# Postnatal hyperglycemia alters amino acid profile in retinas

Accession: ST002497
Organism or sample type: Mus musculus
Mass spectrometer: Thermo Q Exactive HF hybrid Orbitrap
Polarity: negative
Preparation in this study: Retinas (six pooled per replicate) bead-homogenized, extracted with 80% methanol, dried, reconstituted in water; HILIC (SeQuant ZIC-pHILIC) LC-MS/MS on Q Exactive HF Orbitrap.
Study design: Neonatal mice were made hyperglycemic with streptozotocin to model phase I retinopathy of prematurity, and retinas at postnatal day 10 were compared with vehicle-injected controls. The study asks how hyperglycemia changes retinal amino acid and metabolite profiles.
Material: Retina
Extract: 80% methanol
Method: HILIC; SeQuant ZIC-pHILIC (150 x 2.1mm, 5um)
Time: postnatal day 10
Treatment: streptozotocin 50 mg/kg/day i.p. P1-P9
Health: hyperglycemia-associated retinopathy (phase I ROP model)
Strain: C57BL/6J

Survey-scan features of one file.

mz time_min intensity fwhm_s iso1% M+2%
131.946 11.86 2.1e4 16 - -
152.534 11.86 2.1e4 19 - -
142.050 11.89 4.7e4 16 - -
257.090 11.89 3.9e4 10 - -
91.039 11.89 2.8e4 15 - -
182.042 11.89 2.8e4 11 - -
272.054 11.89 2.5e4 15 - -
272.089 11.89 1.9e4 11 - -
187.987 11.89 1.9e4 18 - -
264.109 11.91 7.7e4 18 - -
448.134 11.91 5.1e4 11 - -
354.072 11.91 3.6e4 11 - -
88.987 11.91 3.0e4 49 - -
183.040 11.91 2.2e4 6 - -
440.111 11.91 2.1e4 9 - -
137.011 11.91 1.9e4 12 - -
247.039 11.94 1.6e5 18 - -
133.026 11.94 1.5e5 10 - -
290.034 11.94 1.1e5 16 12 -
92.046 11.94 8.3e4 12 - -
397.114 11.94 4.2e4 15 - -
216.012 11.94 3.1e4 13 - -
165.026 11.94 2.5e4 12 - -
124.031 11.94 2.2e4 10 - -
324.057 11.96 1.9e5 13 13 -
265.067 11.96 1.4e5 12 8 30
346.055 11.96 7.2e4 15 - -
308.062 11.96 6.3e4 10 - -
136.036 11.96 5.3e4 12 - -
279.026 11.96 3.8e4 14 - -
358.137 11.96 3.1e4 9 - -
257.044 11.96 2.2e4 12 - -
129.091 11.96 1.9e4 10 - -
304.115 11.96 1.9e4 12 - -
384.031 11.96 1.8e4 10 - -
347.086 11.99 7.6e4 12 - -
202.035 11.99 5.3e4 10 - -
74.012 11.99 4.8e4 14 - -
326.026 11.99 4.1e4 9 - -
77.027 11.99 3.8e4 13 - -
254.034 11.99 3.7e4 10 - -
88.054 11.99 3.4e4 16 - -
170.964 11.99 3.3e4 12 - -
223.045 11.99 3.0e4 18 - -
321.130 11.99 2.8e4 13 - -
189.040 11.99 2.8e4 21 - -
489.140 11.99 2.4e4 13 - -
226.019 11.99 2.3e4 10 - -
186.040 11.99 2.2e4 14 - -
243.027 11.99 2.1e4 10 - -
210.019 11.99 2.1e4 12 - -
278.051 11.99 2.0e4 15 - -
362.049 12.02 1.1e5 10 - -
194.012 12.02 9.3e4 12 - -
248.983 12.02 8.5e4 10 - -
308.098 12.02 7.1e4 13 - -
174.016 12.02 6.3e4 23 - -
211.000 12.02 4.4e4 17 - -
401.025 12.02 4.4e4 10 - -
261.072 12.02 4.0e4 10 - -
296.021 12.02 3.5e4 12 - -
440.155 12.02 3.0e4 10 - -
309.054 12.02 2.6e4 9 - -
354.026 12.02 2.3e4 9 - -
218.030 12.02 1.9e4 47 - -
137.068 12.02 1.9e4 10 - -
237.054 12.02 1.8e4 9 - -
269.089 12.02 1.8e4 14 - -
323.055 12.04 1.2e5 12 - -
386.062 12.04 1.1e5 7 - -
343.020 12.04 6.9e4 9 - -
116.045 12.04 6.3e4 15 - -
369.068 12.04 5.9e4 10 - -
504.078 12.04 5.8e4 10 - -
223.039 12.04 4.4e4 12 - -
136.032 12.04 4.0e4 24 - -
254.015 12.04 4.0e4 14 - -
474.146 12.04 3.9e4 10 - -
92.024 12.04 3.8e4 27 - -
112.061 12.04 3.5e4 22 - -
429.104 12.04 3.4e4 10 - -
305.995 12.04 3.2e4 10 - -
306.989 12.04 2.5e4 10 - -
366.039 12.04 2.1e4 15 - -
212.962 12.04 1.9e4 9 - -
192.987 12.04 1.9e4 16 - -
372.115 12.06 1.5e5 11 16 -
366.050 12.06 7.2e4 18 - -
444.068 12.06 4.6e4 10 - -
177.039 12.06 3.3e4 47 - -
456.066 12.06 2.8e4 8 - -
119.034 12.06 2.7e4 26 - -
339.063 12.06 2.4e4 11 - -
495.042 12.06 2.3e4 12 - -
411.091 12.06 2.2e4 9 - -
296.062 12.06 2.1e4 11 - -
146.027 12.08 1.3e5 18 - -
182.012 12.08 5.3e4 14 - -
236.030 12.08 5.2e4 14 - -
213.990 12.08 3.6e4 15 - -
